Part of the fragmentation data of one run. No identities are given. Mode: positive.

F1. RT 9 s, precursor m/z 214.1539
# mass/charge	rel. int.
85.036	8
112.964	4
113.029	43
113.946	9
127.080	15
154.970	4
155.075	43
172.978	16
197.120	100

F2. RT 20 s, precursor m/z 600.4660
# mass/charge	rel. int.
89.056	7
133.080	22
177.103	14
285.111	9
287.125	9
288.129	9
299.127	41
300.128	39
302.136	9
314.114	10
372.177	8
415.236	100
465.172	8
485.254	18
509.199	8
582.213	42
583.190	10
583.412	21

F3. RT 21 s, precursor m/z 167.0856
# mass/charge	rel. int.
108.077	7
125.027	4
139.045	6
141.065	5
152.055	51
165.062	100

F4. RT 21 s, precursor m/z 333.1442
# mass/charge	rel. int.
135.002	61
168.948	19
193.013	7
197.067	7
212.083	6
213.100	14
217.095	9
226.072	9
227.121	21
234.923	7
240.081	10
240.094	12
241.099	53
255.114	67
274.963	21
283.110	51
301.115	97
333.149	100

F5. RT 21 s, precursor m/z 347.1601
# mass/charge	rel. int.
152.974	21
166.947	24
183.017	39
186.996	24
204.990	53
226.102	13
255.113	32
264.928	68
264.978	51
265.002	28
265.033	47
265.062	71
268.993	14
269.126	28
273.123	100
286.984	49
287.062	22
315.130	29

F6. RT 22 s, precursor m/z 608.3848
# mass/charge	rel. int.
89.062	4
133.086	5
177.111	8
265.168	2
291.007	3
292.027	7
389.062	2
444.050	4
479.106	4
507.106	5
517.095	2
526.227	5
526.292	5
547.108	4
547.265	3
548.273	6
591.358	27
608.385	100

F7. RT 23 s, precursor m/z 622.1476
# mass/charge	rel. int.
135.003	3
150.980	5
186.994	3
202.970	3
284.979	3
292.869	6
300.011	5
307.010	4
324.129	4
375.025	5
376.025	3
397.990	5
458.028	4
458.142	6
490.108	3
539.923	5
561.995	6
622.145	100

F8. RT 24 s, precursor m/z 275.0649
# mass/charge	rel. int.
113.953	1
132.057	1
132.091	1
135.003	2
142.075	1
160.085	3
192.963	1
193.003	1
193.022	1
193.041	1
193.078	1
193.091	1
214.989	1
258.055	5
275.066	100

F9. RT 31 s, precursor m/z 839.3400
# mass/charge	rel. int.
425.137	36
453.168	100
839.340	15

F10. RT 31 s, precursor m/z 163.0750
# mass/charge	rel. int.
50.019	5
77.041	71
105.035	94
163.077	100

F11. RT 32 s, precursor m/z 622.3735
# mass/charge	rel. int.
105.072	3
208.096	3
208.136	6
208.168	5
208.180	3
219.175	52
387.182	8
415.212	7
437.198	3
622.375	100

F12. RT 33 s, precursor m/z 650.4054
# mass/charge	rel. int.
119.086	6
219.174	73
415.211	21
432.233	5
650.402	100

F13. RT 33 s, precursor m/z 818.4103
# mass/charge	rel. int.
119.086	12
281.140	7
387.181	27
404.208	15
415.212	100
432.239	46
818.410	22

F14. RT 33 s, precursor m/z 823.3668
# mass/charge	rel. int.
409.163	23
437.195	100
823.364	23

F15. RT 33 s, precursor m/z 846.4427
# mass/charge	rel. int.
119.086	15
135.081	7
281.139	15
295.119	5
397.202	5
415.211	100
432.238	52
846.440	18

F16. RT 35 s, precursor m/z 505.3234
# mass/charge	rel. int.
88.114	21
89.116	10
90.122	2
119.087	2
120.097	3
437.189	12
445.221	3
488.233	5
505.324	100

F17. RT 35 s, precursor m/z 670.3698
# mass/charge	rel. int.
119.087	16
135.080	5
167.086	9
256.170	14
281.139	7
415.213	100
432.238	51
438.197	6
670.364	13

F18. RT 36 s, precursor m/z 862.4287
# mass/charge	rel. int.
119.087	12
281.138	5
297.130	10
415.211	100
431.208	15
432.237	47
448.235	14
862.430	31

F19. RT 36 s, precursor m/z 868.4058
# mass/charge	rel. int.
453.168	100
454.172	100

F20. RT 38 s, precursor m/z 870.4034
# mass/charge	rel. int.
453.169	18
454.171	37
455.169	100
456.171	78

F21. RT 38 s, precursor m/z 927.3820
# mass/charge	rel. int.
453.158	8
513.180	100
867.363	16
927.384	42

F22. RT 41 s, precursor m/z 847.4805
# mass/charge	rel. int.
119.086	16
120.090	6
135.081	6
281.139	11
282.143	5
415.211	100
416.216	97
432.238	44
433.242	45

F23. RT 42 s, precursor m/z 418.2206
# mass/charge	rel. int.
108.089	2
119.085	59
120.089	51
121.093	14
122.096	3
133.065	4
135.081	7
136.083	5
137.088	3
249.110	5
267.122	3
283.148	3
284.151	3
298.123	3
418.218	100

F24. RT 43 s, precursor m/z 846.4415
# mass/charge	rel. int.
119.086	13
135.081	5
281.139	12
415.211	100
432.238	42
846.441	14

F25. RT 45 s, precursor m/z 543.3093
# mass/charge	rel. int.
100.114	5
101.109	18
128.122	5
129.103	51
129.140	55
133.086	7
231.259	5
327.200	12
328.198	14
437.192	55
453.168	7
483.187	5
490.131	5
490.356	4
499.159	7
526.191	5
526.398	14
543.316	100

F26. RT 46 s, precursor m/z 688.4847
# mass/charge	rel. int.
212.236	5
274.275	100
415.211	6
688.484	18

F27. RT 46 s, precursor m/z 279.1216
# mass/charge	rel. int.
98.977	100
133.066	5
149.025	24
158.996	45
159.034	58
201.046	36
205.082	5
219.055	21
219.093	11

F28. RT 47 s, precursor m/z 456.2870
# mass/charge	rel. int.
59.064	4
60.064	2
88.113	41
177.114	3
327.210	3
375.314	2
385.314	3
403.322	11
421.332	10
439.337	12
456.282	100

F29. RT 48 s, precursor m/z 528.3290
# mass/charge	rel. int.
100.112	11
119.089	17
169.981	7
185.972	5
190.019	6
260.010	16
334.065	15
394.065	4
394.096	13
415.212	29
429.232	10
468.128	61
472.137	10
475.369	6
493.379	10
510.333	4
511.329	6
528.326	100

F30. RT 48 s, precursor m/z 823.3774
# mass/charge	rel. int.
409.173	27
437.194	100
823.379	45

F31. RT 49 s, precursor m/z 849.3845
# mass/charge	rel. int.
119.086	6
415.211	15
416.215	32
417.218	30
418.219	15
433.241	8
434.243	8
435.177	100
437.194	98
849.377	53

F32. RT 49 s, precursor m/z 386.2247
# mass/charge	rel. int.
83.051	8
133.065	6
175.016	5
227.048	4
257.058	9
313.121	96
369.183	100

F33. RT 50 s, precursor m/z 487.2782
# mass/charge	rel. int.
59.064	13
73.077	1
88.115	7
89.114	1
89.122	1
102.130	1
119.087	4
187.114	2
353.128	1
427.211	5
469.332	4
487.285	100

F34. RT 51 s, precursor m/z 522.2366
# mass/charge	rel. int.
260.993	6
337.025	13
393.086	41
449.149	100
505.217	8
522.239	16

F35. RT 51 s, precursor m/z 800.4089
# mass/charge	rel. int.
119.086	11
281.139	8
313.119	11
369.185	44
386.209	26
415.212	100
432.240	33
800.411	26

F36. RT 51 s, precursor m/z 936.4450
# mass/charge	rel. int.
119.086	6
393.083	8
415.213	100
432.242	23
437.194	20
449.150	58
505.216	13
522.157	4
522.181	5
522.243	28
876.352	5
936.437	57

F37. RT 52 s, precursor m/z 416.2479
# mass/charge	rel. int.
107.087	5
119.087	100
120.090	57
133.066	11
134.069	6
135.081	16
136.084	8
185.097	5
281.139	5
282.141	10
287.068	6
343.131	36
399.195	43

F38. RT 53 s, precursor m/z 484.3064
# mass/charge	rel. int.
88.114	43
100.114	5
251.128	2
389.355	2
403.353	4
413.341	4
431.349	11
449.363	7
467.373	5
484.305	100

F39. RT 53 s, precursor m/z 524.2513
# mass/charge	rel. int.
331.132	15
377.091	7
387.194	10
395.102	21
433.156	7
451.164	100
507.223	7
524.255	14

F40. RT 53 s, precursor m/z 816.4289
# mass/charge	rel. int.
119.087	8
133.065	14
251.126	59
281.139	12
385.200	44
397.193	4
402.228	26
415.211	100
432.236	42
457.260	5

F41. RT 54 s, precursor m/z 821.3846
# mass/charge	rel. int.
407.183	94
437.194	100
821.386	40

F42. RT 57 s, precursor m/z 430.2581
# mass/charge	rel. int.
88.114	34
119.087	5
133.065	92
251.129	82
279.123	10
385.206	13
413.194	9
430.258	100

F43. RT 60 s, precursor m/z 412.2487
# mass/charge	rel. int.
55.056	4
83.087	8
100.112	99
133.066	5
199.110	4
377.308	11
395.321	4
412.249	100

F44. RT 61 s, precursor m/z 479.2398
# mass/charge	rel. int.
419.180	20
434.176	1
434.195	1
435.257	1
479.237	100

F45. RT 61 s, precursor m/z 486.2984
# mass/charge	rel. int.
88.114	54
119.085	9
135.080	4
173.132	6
337.173	5
366.142	5
366.157	5
391.367	5
415.359	23
433.351	22
433.377	13
441.232	10
451.381	32
469.210	4
469.260	23
469.369	16
469.399	8
486.293	100

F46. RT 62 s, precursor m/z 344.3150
# mass/charge	rel. int.
98.984	10
174.992	10
215.023	5
250.998	18
251.045	5
309.219	11
327.005	22
327.080	100
327.161	9
344.313	21

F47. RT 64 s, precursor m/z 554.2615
# mass/charge	rel. int.
195.040	5
313.120	4
425.112	42
481.175	100
501.390	8
519.393	13
537.222	8
537.253	4
537.417	14
554.267	23

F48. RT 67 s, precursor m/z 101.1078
# mass/charge	rel. int.
59.064	45
60.050	5
80.976	6
82.977	7
82.982	2
101.111	100

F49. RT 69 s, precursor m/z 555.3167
# mass/charge	rel. int.
98.970	4
101.110	6
289.155	92
361.095	8
456.282	5
482.185	5
495.167	100
495.293	12
497.346	5
502.386	7
502.407	7
520.385	8
520.412	39
538.417	14
544.340	10

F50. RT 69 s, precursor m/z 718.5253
# mass/charge	rel. int.
89.059	3
133.088	4
133.100	1
219.175	1
221.137	1
265.170	1
275.273	1
321.243	17
322.245	8
419.175	1
419.197	4
420.194	4
547.328	14
616.192	4
658.156	1
701.481	4
701.524	4
718.530	100

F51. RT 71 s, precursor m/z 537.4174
# mass/charge	rel. int.
59.065	12
123.086	16
147.122	12
337.027	12
338.027	10
353.248	12
379.285	14
389.330	19
393.091	29
394.075	19
450.158	56
465.371	10
502.392	36
519.408	56
520.234	100
520.266	11
520.419	40
537.417	67

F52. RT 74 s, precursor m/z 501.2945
# mass/charge	rel. int.
59.063	21
320.195	2
416.215	13
419.183	4
433.124	3
484.388	4
501.295	100

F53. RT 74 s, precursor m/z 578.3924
# mass/charge	rel. int.
184.073	15
502.330	6
520.340	100
578.391	12

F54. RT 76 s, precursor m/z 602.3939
# mass/charge	rel. int.
184.073	11
526.327	6
544.340	100
602.391	12

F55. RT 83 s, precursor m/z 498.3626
# mass/charge	rel. int.
125.000	6
184.073	100
185.077	50
186.077	38
327.200	5
480.335	10
481.373	5

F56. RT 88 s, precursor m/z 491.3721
# mass/charge	rel. int.
84.080	1
184.066	1
184.077	2
215.144	1
223.049	2
375.112	5
375.122	2
431.175	13
455.342	3
491.375	100

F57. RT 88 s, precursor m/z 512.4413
# mass/charge	rel. int.
89.062	11
133.086	28
177.112	12
283.174	5
327.201	100
431.404	7
441.372	12
459.381	16
477.395	24
495.396	43

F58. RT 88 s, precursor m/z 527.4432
# mass/charge	rel. int.
59.063	16
88.124	4
104.107	9
133.096	5
184.073	47
219.175	5
386.268	9
419.193	6
455.185	20
469.153	13
478.324	5
495.338	10
502.329	14
510.318	100
525.636	11
527.441	63

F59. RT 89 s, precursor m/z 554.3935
# mass/charge	rel. int.
184.074	19
478.331	8
496.341	100
554.394	11

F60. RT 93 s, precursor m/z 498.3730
# mass/charge	rel. int.
86.098	5
104.108	24
105.111	9
125.000	7
184.074	100
185.077	47
186.079	37
315.281	6
480.337	65

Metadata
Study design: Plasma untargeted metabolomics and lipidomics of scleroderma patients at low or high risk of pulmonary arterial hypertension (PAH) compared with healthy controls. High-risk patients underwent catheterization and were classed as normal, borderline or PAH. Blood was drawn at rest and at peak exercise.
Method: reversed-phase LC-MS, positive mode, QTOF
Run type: pooled QC
Project: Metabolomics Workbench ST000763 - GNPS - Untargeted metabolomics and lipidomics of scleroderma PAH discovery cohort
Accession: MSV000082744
